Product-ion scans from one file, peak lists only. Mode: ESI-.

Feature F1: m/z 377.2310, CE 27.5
strong (>30%): 295.2278
medium (5-30%): 96.9590 141.1274 155.1437 241.2173 249.2215 296.2324
weak (<5%): 59.0125

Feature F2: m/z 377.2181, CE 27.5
strong (>30%): 377.2181
medium (5-30%): 59.0125 71.0125 78.9578 101.0232 152.9949 215.1647
weak (<5%): 73.0283 83.0125 85.0282 87.0076 113.0234 211.1337 359.2113

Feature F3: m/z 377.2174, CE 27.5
strong (>30%): 93.0333 111.0441 171.1017 201.1124 239.1283
medium (5-30%): 73.0281 81.0332 85.0282 125.0960 185.1174 215.1284 221.1173 247.1327 359.2066

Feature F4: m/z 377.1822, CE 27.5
strong (>30%): 59.0126 155.1069
medium (5-30%): 78.9578 90.9846 113.0235 143.0452 152.9950 233.1214
weak (<5%): 71.0126 73.0283 89.0235 101.0233 156.1104 171.1208

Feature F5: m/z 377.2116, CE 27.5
strong (>30%): 146.0814 377.2120
medium (5-30%): 71.0490 99.0441 133.0683
weak (<5%): 58.0285 59.0125 70.0286 87.0552 116.0709 147.0854 247.1480

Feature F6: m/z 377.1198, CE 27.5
strong (>30%): 133.0496
medium (5-30%): 72.9917 75.0073
weak (<5%): 108.9316 134.0531 354.6973

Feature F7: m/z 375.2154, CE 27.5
strong (>30%): 293.2121 315.1938
medium (5-30%): 59.0125 152.0817 185.1173 294.2153
weak (<5%): 125.0963 149.0962 151.0868 197.1174 217.0028 316.1964 375.2158

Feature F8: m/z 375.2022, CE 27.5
strong (>30%): 59.0125
weak (<5%): 71.0126 85.0283 101.0234 161.0449 171.1026 217.0026 375.1973

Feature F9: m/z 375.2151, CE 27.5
strong (>30%): 59.0125 171.1018 275.2014 293.2123 315.1941
medium (5-30%): 121.1011 276.2038 278.1131 294.2161 359.1830 375.2129
weak (<5%): 95.0489 231.2117 316.1970

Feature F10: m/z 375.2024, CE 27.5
strong (>30%): 59.0125
weak (<5%): 71.0126 101.0233 171.1022 217.0031

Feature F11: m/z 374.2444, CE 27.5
strong (>30%): 374.2445
medium (5-30%): 232.1086
weak (<5%): 59.0125 96.9590 101.0598 124.0755 174.9915 189.1026 217.0027 233.1124 289.1797 290.1873 316.1662 358.2132

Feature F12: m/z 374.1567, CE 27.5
strong (>30%): 53.9533 61.9272 110.9249 130.0867 166.0327 243.0607 348.8503

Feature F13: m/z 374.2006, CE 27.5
strong (>30%): 86.0235 99.0262 287.1685
medium (5-30%): 78.9577 87.0439 119.0162 269.1580 288.1718 374.2001
weak (<5%): 57.0333 59.0125 73.0282 101.0056 268.1544

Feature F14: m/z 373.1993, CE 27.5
strong (>30%): 291.1964 313.1784
medium (5-30%): 59.0125 96.9589 121.1011 125.0961 185.1176 245.1906 292.2017 314.1819
weak (<5%): 197.1171 207.0992

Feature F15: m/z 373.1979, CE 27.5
strong (>30%): 145.0609 146.0449
medium (5-30%): 102.0548 127.0503 128.0343
weak (<5%): 84.0442 109.0395 125.0347 209.1175 227.1282

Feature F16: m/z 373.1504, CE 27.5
strong (>30%): 59.0125
medium (5-30%): 71.0125 101.0230 151.0756 161.0449
weak (<5%): 85.0283 113.0232

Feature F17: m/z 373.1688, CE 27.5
strong (>30%): 63.9611 79.9561 373.1684
medium (5-30%): 80.9639 96.9589 183.1382 189.0584 293.2122 355.1590
weak (<5%): 59.0125 173.0627 201.1123 275.2014 291.1977

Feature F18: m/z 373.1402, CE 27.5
strong (>30%): 122.0601 132.0445 152.0708 341.1140
medium (5-30%): 59.0125 176.0344 297.1244 342.1172
weak (<5%): 104.0496 107.0366 108.0443 269.1294 273.1241 313.1200

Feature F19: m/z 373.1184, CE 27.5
strong (>30%): 68.0241 126.9945 149.0571
medium (5-30%): 107.0351
weak (<5%): 150.0620 164.0813 233.1155 245.1149 373.1175

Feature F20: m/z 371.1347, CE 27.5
strong (>30%): 59.0125 131.0492 149.0599
medium (5-30%): 130.0414 150.0633
weak (<5%): 71.0605 283.3444 346.9609

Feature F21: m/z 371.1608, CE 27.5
strong (>30%): 136.0758 190.0502 371.1607
medium (5-30%): 132.0446 158.0238 222.0766
weak (<5%): 59.0125 108.0808 121.0522 131.0367 137.0795 153.0422 162.0553 339.1347

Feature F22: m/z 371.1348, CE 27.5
strong (>30%): 59.0125 131.0494 149.0600
medium (5-30%): 130.0414
weak (<5%): 71.0622 132.0526 150.0635

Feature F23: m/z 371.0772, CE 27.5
strong (>30%): 121.0284
medium (5-30%): 59.0125 179.0341 371.0771
weak (<5%): 122.0317

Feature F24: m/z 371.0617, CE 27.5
strong (>30%): 85.0282 209.0297
medium (5-30%): 57.0332 59.0125 71.0125 129.0182 191.0191
weak (<5%): 72.9919 84.0204 89.0231 111.0076 133.0131 135.0441 147.0287

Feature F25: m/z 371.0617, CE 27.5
strong (>30%): 85.0282 209.0296
medium (5-30%): 57.0333 59.0125 71.0125 129.0182 191.0190
weak (<5%): 75.0074 89.0234 111.0078 133.0132 135.0440 147.0290 210.0331

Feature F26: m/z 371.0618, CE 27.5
strong (>30%): 85.0282 209.0296
medium (5-30%): 57.0332 59.0125 71.0125 129.0183 133.0132 191.0189
weak (<5%): 75.0074 89.0231 111.0076 135.0441 147.0289 210.0330

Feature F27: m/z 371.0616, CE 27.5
strong (>30%): 85.0282 209.0296
medium (5-30%): 57.0332 59.0125 71.0125 89.0231 129.0183 133.0132 147.0289 191.0189
weak (<5%): 72.9918 111.0076 135.0440 210.0330

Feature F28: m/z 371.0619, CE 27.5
strong (>30%): 85.0282 209.0297
medium (5-30%): 57.0332 59.0125 71.0126 74.9897 96.9588 129.0185 137.0237 147.0290 191.0192
weak (<5%): 89.0230 133.0130 135.0440

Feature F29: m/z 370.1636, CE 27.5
strong (>30%): 173.1175
medium (5-30%): 78.9578 127.1117 196.0373 370.1630
weak (<5%): 140.0109 174.1207

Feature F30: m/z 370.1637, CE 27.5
strong (>30%): 173.1176
medium (5-30%): 59.0125 93.0334 265.0828 370.1638
weak (<5%): 78.9578 127.0501 127.1118 128.0345 145.0612 174.1211

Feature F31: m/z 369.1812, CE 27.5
strong (>30%): 201.1127 311.2227 369.1811
medium (5-30%): 58.0047 59.0125 171.1022 183.1384 223.0951 312.2239 333.2051
weak (<5%): 125.0963 127.1118 213.1499 293.2134

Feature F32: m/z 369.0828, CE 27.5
strong (>30%): 117.0336 119.0492 145.0287 189.0187 207.0295 369.0823
medium (5-30%): 59.0125 71.0125 87.0073 89.0231 101.0231 119.0337 147.0441 163.0391

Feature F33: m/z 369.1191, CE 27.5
strong (>30%): 147.0442
medium (5-30%): 59.0125
weak (<5%): 148.0471

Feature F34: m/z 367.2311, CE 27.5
strong (>30%): 197.0270 367.2309
medium (5-30%): 183.0113
weak (<5%): 70.0970 79.9561 170.0034 184.0200 198.0340 211.0424 216.0092 230.0251 253.0897 267.1059

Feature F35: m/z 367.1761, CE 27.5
strong (>30%): 59.0125 71.0125 205.1227
medium (5-30%): 73.0282 85.0282 87.0075 89.0231 101.0232 111.0076 113.0232 161.0446 175.1122 204.1146 247.1328

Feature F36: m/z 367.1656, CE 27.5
strong (>30%): 367.1660
medium (5-30%): 71.0490 171.1023 251.1656 291.1974 309.2073
weak (<5%): 59.0125 74.0235 97.0647 125.0960 137.0967 185.1178 292.2000 313.1790

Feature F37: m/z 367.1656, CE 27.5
strong (>30%): 367.1660
medium (5-30%): 71.0490 171.1023 251.1656 291.1974 309.2073
weak (<5%): 59.0125 74.0235 97.0647 125.0960 137.0967 185.1178 292.2000 313.1790

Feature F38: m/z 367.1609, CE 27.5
strong (>30%): 59.0125 71.0125 85.0282 89.0232 101.0233 235.1184 367.1607
medium (5-30%): 73.0282 83.0125 111.0076 113.0234 131.0340 149.0449 161.0449

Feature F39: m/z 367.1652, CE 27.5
strong (>30%): 197.1177 367.1636
medium (5-30%): 59.0126 75.0072 111.0073 111.0805 197.0272 211.1336 233.1156 269.0793 283.1365 291.1974 309.2071
weak (<5%): 169.1223

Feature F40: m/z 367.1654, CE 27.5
strong (>30%): 251.1651 273.1474 309.2073 367.1659
medium (5-30%): 195.1379 205.1590 223.1700 233.1542 255.1366 291.1966 310.2108 331.1893
weak (<5%): 96.9589 274.1512

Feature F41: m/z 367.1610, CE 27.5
strong (>30%): 59.0125 71.0126 89.0232 101.0232 235.1184 367.1612
medium (5-30%): 73.0282 83.0126 85.0283 99.0076 113.0235 131.0341 149.0447 161.0444

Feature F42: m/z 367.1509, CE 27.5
strong (>30%): 84.0442 93.0334 109.0283 111.0076 125.0233 128.0342 173.0081 197.1289 215.1392 241.1192 305.1508 367.1500
medium (5-30%): 85.0282 198.1127

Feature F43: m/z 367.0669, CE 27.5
strong (>30%): 111.0076 173.0083
medium (5-30%): 67.0176 85.0282 129.0182 154.9976
weak (<5%): 72.9918 83.0125 112.0109 191.0191

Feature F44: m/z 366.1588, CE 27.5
strong (>30%): 59.0125 142.0612
medium (5-30%): 82.0397 83.0112
weak (<5%): 68.0241 96.0191 126.9946

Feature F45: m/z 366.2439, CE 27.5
strong (>30%): 148.0759 366.2437
weak (<5%): 59.0125 104.0493 132.0445 146.0601 149.0794 162.0552 293.2134

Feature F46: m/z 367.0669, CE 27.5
strong (>30%): 111.0076
medium (5-30%): 85.0282 154.9977 173.0083
weak (<5%): 72.9918 112.0109 129.0183

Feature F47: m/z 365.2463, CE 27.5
strong (>30%): 70.6483
medium (5-30%): 59.4821 63.0216 154.7291 175.0358 198.1770

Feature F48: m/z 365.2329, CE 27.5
strong (>30%): 59.0125 291.1967 365.2326
medium (5-30%): 111.0803 185.1175 195.1380 209.1180 231.0999 267.0772 292.1989 319.2274 347.2223
weak (<5%): 121.1010 125.0960

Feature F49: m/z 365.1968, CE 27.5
strong (>30%): 275.2013 293.2123
medium (5-30%): 59.0126 121.1010 171.1018 195.1389 223.1339 294.2153
weak (<5%): 224.1393 235.1694 256.1310 276.2037

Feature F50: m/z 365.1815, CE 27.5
strong (>30%): 59.0125

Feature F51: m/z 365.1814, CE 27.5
strong (>30%): 59.0125
medium (5-30%): 70.0060 96.9589 114.0187 208.1337 232.1341 250.1447 306.1353
weak (<5%): 70.0019 78.9578 190.1233 231.1600 251.1481 288.1230

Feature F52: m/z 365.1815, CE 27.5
strong (>30%): 59.0125

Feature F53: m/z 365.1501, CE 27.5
strong (>30%): 185.1175 291.1967 365.1498
medium (5-30%): 65.0384 71.0489 97.0647 121.0648 125.0960 207.1005 209.1176 211.1330 235.1340 307.1928 329.1705

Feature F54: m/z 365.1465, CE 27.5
strong (>30%): 59.0125 145.0761 188.0822 214.0980 322.1406
medium (5-30%): 71.0126 75.0073 89.0232 96.9587 141.0005 168.9954 256.1095 285.0802 304.1298

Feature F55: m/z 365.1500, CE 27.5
strong (>30%): 291.1966 307.1912 329.1735
medium (5-30%): 57.0332 59.0125 99.0439 201.0252 221.1539 289.1810 330.1759 365.1487
weak (<5%): 245.1909 301.1779 311.1625

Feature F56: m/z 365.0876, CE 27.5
strong (>30%): 202.0264 365.0872
medium (5-30%): 158.0364 159.0441 203.0314
weak (<5%): 59.0125 133.0497 171.0443 201.0556 213.0547 275.0564

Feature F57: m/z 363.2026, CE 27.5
strong (>30%): 59.0125
medium (5-30%): 201.1124 229.1440
weak (<5%): 71.0126 85.0281 91.0388 93.0334 139.1120 209.1173

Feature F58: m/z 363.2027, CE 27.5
strong (>30%): 59.0125
medium (5-30%): 229.1445
weak (<5%): 71.0126

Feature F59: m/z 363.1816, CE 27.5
strong (>30%): 93.0333 146.0364 187.0392 188.0471 295.1338 313.1446 331.1551
medium (5-30%): 59.0125 96.9590 159.0442 172.0523 226.1232 269.1187 287.1288

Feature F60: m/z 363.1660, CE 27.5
strong (>30%): 59.0125
medium (5-30%): 145.0763 158.9844
weak (<5%): 123.0079 214.0981

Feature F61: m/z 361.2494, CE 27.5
strong (>30%): 58.0285
medium (5-30%): 87.0551 96.0079 361.2505
weak (<5%): 59.0124 70.0285 78.9577 274.2547 317.2584 318.2443

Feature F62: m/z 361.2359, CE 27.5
strong (>30%): 279.2327
medium (5-30%): 59.0125 280.2361 361.2363

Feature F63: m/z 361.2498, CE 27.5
strong (>30%): 58.0285 96.0079 361.2491
medium (5-30%): 59.0125 70.0283 72.0078 87.0550 114.0185 217.0029 300.2350 317.2585 343.2384 344.2225
weak (<5%): 86.0234

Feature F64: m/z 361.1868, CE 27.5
strong (>30%): 361.1898
medium (5-30%): 59.0125 71.0125 85.0282 101.0232 113.0232 121.0284 122.0362 165.0547 199.1333 209.1174
weak (<5%): 73.0282 83.0126 179.0703

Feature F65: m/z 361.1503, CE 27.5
strong (>30%): 155.1069 199.0970
medium (5-30%): 59.0125 137.0961 200.1003 223.0968
weak (<5%): 71.0125 89.0232 101.0231 113.0235 119.0339 156.1102 241.1073

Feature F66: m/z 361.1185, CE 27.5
strong (>30%): 152.0820
medium (5-30%): 68.0241 126.9946 233.1151 361.1182
weak (<5%): 153.0859

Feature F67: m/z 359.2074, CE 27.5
strong (>30%): 99.0803 145.0860 225.1128
medium (5-30%): 59.0125 115.0752 181.1227 199.1333 201.1125 207.1017 217.0023 243.1232 359.2061
weak (<5%): 146.0894 341.1938

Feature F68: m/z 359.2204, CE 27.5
strong (>30%): 277.2172
medium (5-30%): 59.0125 278.2207 359.2206

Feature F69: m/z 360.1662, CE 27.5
strong (>30%): 132.0292
medium (5-30%): 88.0391 115.0025
weak (<5%): 71.0126 114.0185 131.0452 133.0328

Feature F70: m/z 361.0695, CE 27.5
strong (>30%): 119.0492 163.0391
medium (5-30%): 78.9577 164.0422
weak (<5%): 119.9618 211.0017 296.9008

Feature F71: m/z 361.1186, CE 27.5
strong (>30%): 152.0820
medium (5-30%): 68.0241 126.9946
weak (<5%): 153.0861 164.0821 292.0860 361.1187

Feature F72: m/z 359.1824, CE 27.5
strong (>30%): 113.0345 131.0452 132.0292
medium (5-30%): 70.0285 88.0391 95.0238 114.0185
weak (<5%): 71.0123 71.0237 72.0077 111.0189 115.0025 152.0708 297.1239

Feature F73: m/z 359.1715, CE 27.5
strong (>30%): 59.0126 155.1070 201.1126 209.1177
medium (5-30%): 71.0125 73.0283 99.0441 171.1024 197.1178 211.0759 217.0023 229.1443 271.1547 323.1870

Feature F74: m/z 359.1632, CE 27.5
strong (>30%): 59.0125 217.0026
medium (5-30%): 54.9063 78.9582 83.0486 126.9944 174.9919 175.0353 201.0012 201.0251 229.1436 266.7570

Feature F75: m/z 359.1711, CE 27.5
strong (>30%): 211.1334 213.1491 241.1441 251.1285
medium (5-30%): 59.0124 87.0074 132.0446 152.0706 223.1330 242.1470 253.1444 259.1333 277.1440 305.1389

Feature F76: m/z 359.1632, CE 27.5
strong (>30%): 59.0125 217.0026
medium (5-30%): 54.9063 78.9582 83.0486 126.9944 174.9919 175.0353 201.0012 201.0251 229.1436 266.7570

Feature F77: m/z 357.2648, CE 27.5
strong (>30%): 357.2646
medium (5-30%): 99.0804 129.0912 197.1540 227.1649 239.1651
weak (<5%): 58.0047 59.0125 121.0284 209.1542 221.1544 225.1492 321.2431 339.2530

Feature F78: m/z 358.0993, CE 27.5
strong (>30%): 61.9871
medium (5-30%): 178.0815 257.0793
weak (<5%): 57.9854 78.9244 78.9576 109.9991 158.9839 184.9660 202.8815 259.8227 317.1966

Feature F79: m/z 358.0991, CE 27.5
strong (>30%): 61.9870

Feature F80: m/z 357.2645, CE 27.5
strong (>30%): 357.2645
medium (5-30%): 99.0803 121.0285 199.1332 211.1703 239.1650 257.1756
weak (<5%): 59.0124 83.0490 127.1113 139.0754 139.1120 221.1540 240.1680

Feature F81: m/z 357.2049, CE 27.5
strong (>30%): 275.2016
medium (5-30%): 59.0125 121.0283 276.2058 357.2057
weak (<5%): 231.2111 269.2480

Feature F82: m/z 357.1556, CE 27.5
strong (>30%): 59.0125
weak (<5%): 69.9285 69.9327 71.0125 74.0234 83.0491 93.0334 95.0490 101.0231 135.0439 136.0155 151.0392 297.1336 327.0851

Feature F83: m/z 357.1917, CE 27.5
strong (>30%): 59.0125
medium (5-30%): 71.0126 132.0445 136.0757
weak (<5%): 73.0283 85.0284 101.0232 113.0238 161.0449 164.0708 183.0118 197.0279 281.1295 313.1572

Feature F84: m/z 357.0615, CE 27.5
strong (>30%): 121.0284 357.0615
medium (5-30%): 181.0653 225.0553 313.0718
weak (<5%): 122.0317 180.0567

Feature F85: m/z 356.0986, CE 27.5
strong (>30%): 106.0651 150.0551
medium (5-30%): 128.0343 164.0708 192.0658 194.0451 356.0986
weak (<5%): 59.0125 107.0683 118.0652 151.0583

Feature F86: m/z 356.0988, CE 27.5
strong (>30%): 106.0651 150.0551
medium (5-30%): 128.0343 164.0706 171.1019 192.0658 194.0453
weak (<5%): 59.0125 85.0283 107.0685 118.0650 151.0587 356.0985

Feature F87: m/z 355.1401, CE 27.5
strong (>30%): 59.0125
weak (<5%): 78.9579 85.0284 131.0491 134.0361 149.0600 152.9948

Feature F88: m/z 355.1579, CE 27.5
strong (>30%): 99.9245 115.9194 116.9274 355.1580
medium (5-30%): 190.0501
weak (<5%): 117.9276 152.0704 259.8821 276.9051

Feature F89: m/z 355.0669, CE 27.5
strong (>30%): 85.0283
medium (5-30%): 57.0333 59.0125 71.0126 78.9578 110.9843 129.0184 147.0289 191.0192 209.0298
weak (<5%): 55.0176 83.0126 111.0077 119.0490

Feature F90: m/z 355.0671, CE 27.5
strong (>30%): 85.0282 191.0191 209.0297
medium (5-30%): 57.0332 59.0124 71.0125 129.0183 134.0362 147.0291 193.0498
weak (<5%): 83.0126 84.0204 111.0075 173.0083

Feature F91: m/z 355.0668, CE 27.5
strong (>30%): 85.0282 191.0190 209.0296
medium (5-30%): 57.0332 59.0125 71.0125 129.0182 147.0289
weak (<5%): 72.9917 83.0125 84.0203 111.0077 173.0084 210.0334

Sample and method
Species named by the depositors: Cucurbita moschata
MS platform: Q Exactive
Dataset: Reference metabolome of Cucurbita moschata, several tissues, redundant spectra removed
